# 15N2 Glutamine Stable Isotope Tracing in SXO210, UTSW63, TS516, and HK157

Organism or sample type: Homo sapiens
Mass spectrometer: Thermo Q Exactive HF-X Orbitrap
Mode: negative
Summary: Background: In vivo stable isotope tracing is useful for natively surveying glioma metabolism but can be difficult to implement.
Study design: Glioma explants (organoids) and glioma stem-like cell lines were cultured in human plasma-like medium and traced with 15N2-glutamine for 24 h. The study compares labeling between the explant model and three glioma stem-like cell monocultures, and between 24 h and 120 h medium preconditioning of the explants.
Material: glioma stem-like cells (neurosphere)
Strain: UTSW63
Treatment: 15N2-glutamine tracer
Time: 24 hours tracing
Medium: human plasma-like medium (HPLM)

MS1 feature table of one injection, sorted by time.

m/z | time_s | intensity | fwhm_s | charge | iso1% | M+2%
188.971 | 399 | 3.3e4 | 6 | - | - | -
142.975 | 400 | 4.9e5 | 11 | - | - | -
112.985 | 400 | 4.4e5 | 8 | - | - | -
187.010 | 400 | 3.6e5 | 8 | 1 | 14 | 12
91.004 | 400 | 1.5e5 | 5 | - | - | -
209.004 | 400 | 6.9e4 | 11 | - | - | -
172.994 | 400 | 6.7e4 | 5 | - | - | -
248.939 | 400 | 5.4e4 | 9 | - | - | -
128.037 | 400 | 5.3e4 | 8 | - | - | -
256.086 | 400 | 4.7e4 | 11 | - | - | -
84.991 | 400 | 4.3e4 | 13 | - | - | -
232.965 | 400 | 3.4e4 | 6 | - | - | -
160.977 | 400 | 3.2e4 | 7 | - | - | -
305.078 | 402 | 7.7e4 | 7 | - | - | -
269.013 | 402 | 5.9e4 | 12 | - | - | -
166.993 | 402 | 5.2e4 | 12 | - | - | -
222.976 | 402 | 4.4e4 | 13 | - | - | -
238.088 | 402 | 4.3e4 | 6 | - | - | -
284.990 | 402 | 3.4e4 | 12 | - | - | -
346.916 | 402 | 3.0e4 | 7 | - | - | -
144.973 | 402 | 3.0e4 | 12 | - | - | -
129.975 | 402 | 2.8e4 | 5 | - | - | -
322.069 | 403 | 3.7e5 | 8 | 1 | 11 | -
105.019 | 403 | 2.1e5 | 6 | - | - | -
129.032 | 403 | 1.3e5 | 7 | - | - | -
341.076 | 403 | 9.9e4 | 9 | - | - | -
295.050 | 403 | 9.7e4 | 8 | - | - | -
357.050 | 403 | 6.2e4 | 8 | - | - | -
497.172 | 403 | 6.2e4 | 6 | - | - | -
257.057 | 403 | 6.1e4 | 8 | - | - | -
297.047 | 403 | 4.2e4 | 6 | - | - | -
79.957 | 403 | 4.0e4 | 8 | - | - | -
397.043 | 403 | 4.0e4 | 8 | - | - | -
537.030 | 403 | 3.8e4 | 7 | - | - | -
513.145 | 403 | 3.2e4 | 6 | - | - | -
229.048 | 403 | 3.1e4 | 35 | - | - | -
395.080 | 403 | 2.7e4 | 5 | - | - | -
88.048 | 403 | 2.7e4 | 36 | - | - | -
461.106 | 403 | 2.6e4 | 5 | - | - | -
335.068 | 404 | 2.0e5 | 8 | 1 | 13 | -
275.047 | 404 | 1.9e5 | 8 | - | - | -
401.097 | 404 | 7.3e4 | 8 | - | - | -
439.053 | 404 | 6.7e4 | 7 | - | - | -
224.806 | 404 | 5.5e4 | 32 | - | - | -
311.024 | 404 | 3.3e4 | 6 | - | - | -
338.043 | 405 | 1.0e5 | 11 | - | - | -
423.079 | 405 | 5.2e4 | 9 | - | - | -
521.056 | 405 | 4.4e4 | 8 | - | - | -
417.071 | 405 | 3.8e4 | 9 | - | - | -
354.972 | 405 | 2.7e4 | 18 | - | - | -
237.097 | 406 | 5.3e4 | 11 | - | - | -
159.015 | 406 | 3.2e4 | 53 | - | - | -
202.026 | 407 | 2.7e5 | 69 | 1 | 16 | 10
158.989 | 407 | 2.5e5 | 28 | - | - | -
376.963 | 407 | 4.9e4 | 61 | - | - | -
98.949 | 407 | 2.8e4 | 15 | - | - | -
299.006 | 409 | 1.1e5 | 20 | - | - | -
142.996 | 409 | 5.4e4 | 80 | - | - | -
132.982 | 409 | 5.4e4 | 47 | - | - | -
381.010 | 409 | 5.1e4 | 19 | - | - | -
508.964 | 409 | 4.7e4 | 15 | - | - | -
584.948 | 409 | 3.9e4 | 14 | - | - | -
568.973 | 409 | 3.7e4 | 11 | - | - | -
121.039 | 409 | 3.7e4 | 14 | - | - | -
99.006 | 410 | 4.0e5 | 46 | - | - | -
223.020 | 410 | 2.9e5 | 96 | - | - | -
159.077 | 410 | 1.4e5 | 6 | - | - | -
263.012 | 410 | 1.3e5 | 64 | - | - | -
156.993 | 410 | 1.2e5 | 73 | - | - | -
447.034 | 410 | 6.7e4 | 15 | - | - | -
156.998 | 410 | 6.5e4 | 13 | - | - | -
156.955 | 410 | 4.6e4 | 11 | - | - | -
294.960 | 410 | 4.3e4 | 19 | - | - | -
359.014 | 410 | 3.2e4 | 15 | - | - | -
280.927 | 410 | 2.7e4 | 34 | - | - | -
141.013 | 411 | 1.2e5 | 21 | - | - | -
442.935 | 411 | 1.0e5 | 26 | - | - | -
387.026 | 411 | 6.7e4 | 19 | - | - | -
403.000 | 411 | 5.4e4 | 22 | - | - | -
238.989 | 411 | 5.2e4 | 71 | - | - | -
254.948 | 411 | 4.4e4 | 16 | - | - | -
181.015 | 411 | 3.9e4 | 11 | - | - | -
606.941 | 411 | 3.4e4 | 49 | - | - | -
548.957 | 411 | 2.9e4 | 7 | - | - | -
146.046 | 412 | 2.9e5 | 6 | - | - | -
101.025 | 412 | 2.4e5 | 11 | - | - | -
174.992 | 412 | 2.2e5 | 57 | - | - | -
365.031 | 412 | 1.2e5 | 53 | 1 | 19 | -
119.059 | 412 | 7.1e4 | 33 | - | - | -
127.003 | 412 | 5.6e4 | 8 | - | - | -
220.119 | 412 | 5.2e4 | 8 | - | - | -
416.972 | 412 | 4.6e4 | 70 | - | - | -
442.992 | 412 | 4.1e4 | 26 | - | - | -
396.983 | 412 | 3.6e4 | 23 | - | - | -
284.032 | 412 | 3.4e4 | 11 | - | - | -
343.036 | 412 | 2.8e4 | 9 | - | - | -
314.980 | 412 | 2.7e4 | 16 | - | - | -
141.048 | 413 | 2.2e5 | 16 | - | - | -
463.008 | 413 | 6.0e4 | 19 | - | - | -
285.026 | 413 | 4.1e4 | 20 | - | - | -
201.077 | 413 | 3.3e4 | 66 | - | - | -
374.920 | 413 | 3.1e4 | 34 | - | - | -
305.023 | 414 | 1.3e5 | 21 | - | - | -
426.961 | 414 | 1.1e5 | 61 | - | - | -
299.002 | 414 | 6.0e4 | 27 | - | - | -
427.018 | 414 | 3.0e4 | 21 | - | - | -
127.998 | 414 | 2.8e4 | 9 | - | - | -
137.035 | 416 | 1.2e5 | 7 | - | - | -
418.973 | 416 | 2.8e4 | 12 | - | - | -
102.019 | 417 | 4.8e5 | 8 | - | - | -
141.047 | 417 | 2.1e5 | 22 | - | - | -
202.048 | 417 | 1.1e5 | 8 | - | - | -
141.013 | 417 | 9.3e4 | 29 | - | - | -
116.928 | 417 | 8.8e4 | 8 | - | - | -
176.056 | 417 | 6.6e4 | 11 | - | - | -
119.058 | 417 | 6.5e4 | 46 | - | - | -
300.025 | 417 | 6.5e4 | 9 | - | - | -
218.022 | 417 | 6.4e4 | 8 | - | - | -
320.997 | 417 | 6.0e4 | 42 | - | - | -
382.028 | 417 | 5.6e4 | 8 | - | - | -
278.043 | 417 | 4.9e4 | 8 | - | - | -
184.022 | 417 | 4.1e4 | 7 | - | - | -
157.036 | 417 | 3.2e4 | 9 | - | - | -
502.947 | 417 | 2.8e4 | 21 | - | - | -
262.069 | 418 | 1.6e5 | 9 | 1 | 11 | -
284.051 | 418 | 6.9e4 | 9 | - | - | -
157.061 | 418 | 5.3e4 | 16 | - | - | -
265.044 | 418 | 4.1e4 | 9 | - | - | -
186.997 | 418 | 3.2e4 | 11 | - | - | -
336.971 | 418 | 2.8e4 | 26 | - | - | -
167.057 | 418 | 2.7e4 | 30 | - | - | -
134.047 | 419 | 9.4e4 | 29 | - | - | -
164.010 | 420 | 5.7e5 | 207 | - | - | -
141.026 | 420 | 3.7e4 | 14 | - | - | -
270.942 | 421 | 3.9e4 | 13 | - | - | -
127.999 | 421 | 3.0e4 | 19 | - | - | -
75.009 | 423 | 4.3e5 | 16 | - | - | -
174.077 | 423 | 1.7e5 | 7 | - | - | -
175.074 | 423 | 5.3e4 | 5 | - | - | -
211.965 | 423 | 3.9e4 | 12 | - | - | -
178.934 | 423 | 3.6e4 | 14 | - | - | -
156.066 | 423 | 3.6e4 | 15 | - | - | -
196.059 | 423 | 3.3e4 | 6 | - | - | -
169.031 | 423 | 3.3e4 | 32 | - | - | -
181.035 | 423 | 2.8e4 | 16 | - | - | -
220.887 | 424 | 8.6e4 | 22 | - | - | -
181.009 | 425 | 3.2e5 | 57 | - | - | -
156.998 | 425 | 7.1e4 | 9 | - | - | -
167.994 | 425 | 3.9e4 | 42 | - | - | -
154.967 | 425 | 3.5e4 | 13 | - | - | -
363.906 | 425 | 2.7e4 | 14 | - | - | -
113.024 | 426 | 3.7e5 | 23 | - | - | -
145.062 | 426 | 7.0e4 | 13 | - | - | -
168.050 | 426 | 2.8e4 | 22 | - | - | -
146.999 | 426 | 2.7e4 | 11 | - | - | -
236.861 | 426 | 2.7e4 | 37 | - | - | -
102.056 | 427 | 2.3e5 | 8 | - | - | -
228.018 | 427 | 5.9e4 | 11 | - | - | -
340.924 | 427 | 4.8e4 | 13 | - | - | -
146.046 | 427 | 3.0e4 | 6 | - | - | -
133.004 | 427 | 2.9e4 | 9 | - | - | -
146.932 | 427 | 2.8e4 | 12 | - | - | -
152.996 | 428 | 5.3e5 | 5 | - | - | -
116.928 | 428 | 8.8e4 | 15 | - | - | -
180.952 | 428 | 3.1e4 | 27 | - | - | -
358.946 | 428 | 2.7e4 | 16 | - | - | -
156.944 | 428 | 2.7e4 | 9 | - | - | -
121.004 | 430 | 4.1e4 | 21 | - | - | -
377.037 | 430 | 3.4e4 | 21 | - | - | -
88.048 | 430 | 2.8e4 | 25 | - | - | -
78.959 | 431 | 4.1e5 | 4 | - | - | -
196.078 | 431 | 4.9e4 | 12 | - | - | -
464.065 | 431 | 4.3e4 | 7 | - | - | -
382.062 | 432 | 1.6e5 | 8 | - | - | -
281.052 | 432 | 1.3e5 | 7 | - | - | -
274.051 | 432 | 8.9e4 | 8 | - | - | -
300.059 | 432 | 8.2e4 | 9 | - | - | -
480.039 | 432 | 8.0e4 | 8 | - | - | -
376.054 | 432 | 7.5e4 | 8 | - | - | -
297.025 | 432 | 4.9e4 | 5 | - | - | -
132.030 | 432 | 3.3e4 | 14 | - | - | -
336.036 | 432 | 3.3e4 | 8 | - | - | -
294.051 | 433 | 2.2e5 | 8 | - | - | -
254.033 | 433 | 1.9e5 | 8 | - | - | -
398.036 | 433 | 1.6e5 | 8 | - | - | -
360.080 | 433 | 1.3e5 | 8 | - | - | -
378.134 | 433 | 8.9e4 | 6 | - | - | -
256.030 | 433 | 7.8e4 | 8 | - | - | -
415.138 | 433 | 7.6e4 | 5 | - | - | -
376.137 | 433 | 6.9e4 | 8 | - | - | -
316.033 | 433 | 6.1e4 | 9 | - | - | -
496.013 | 433 | 5.2e4 | 6 | - | - | -
373.992 | 433 | 5.2e4 | 8 | - | - | -
181.029 | 433 | 4.8e4 | 7 | - | - | -
141.026 | 433 | 2.8e4 | 22 | - | - | -
113.024 | 434 | 4.3e5 | 7 | - | - | -
414.010 | 434 | 6.3e4 | 9 | - | - | -
270.007 | 434 | 6.2e4 | 9 | - | - | -
168.948 | 434 | 5.2e4 | 35 | - | - | -
358.018 | 435 | 4.4e4 | 9 | - | - | -
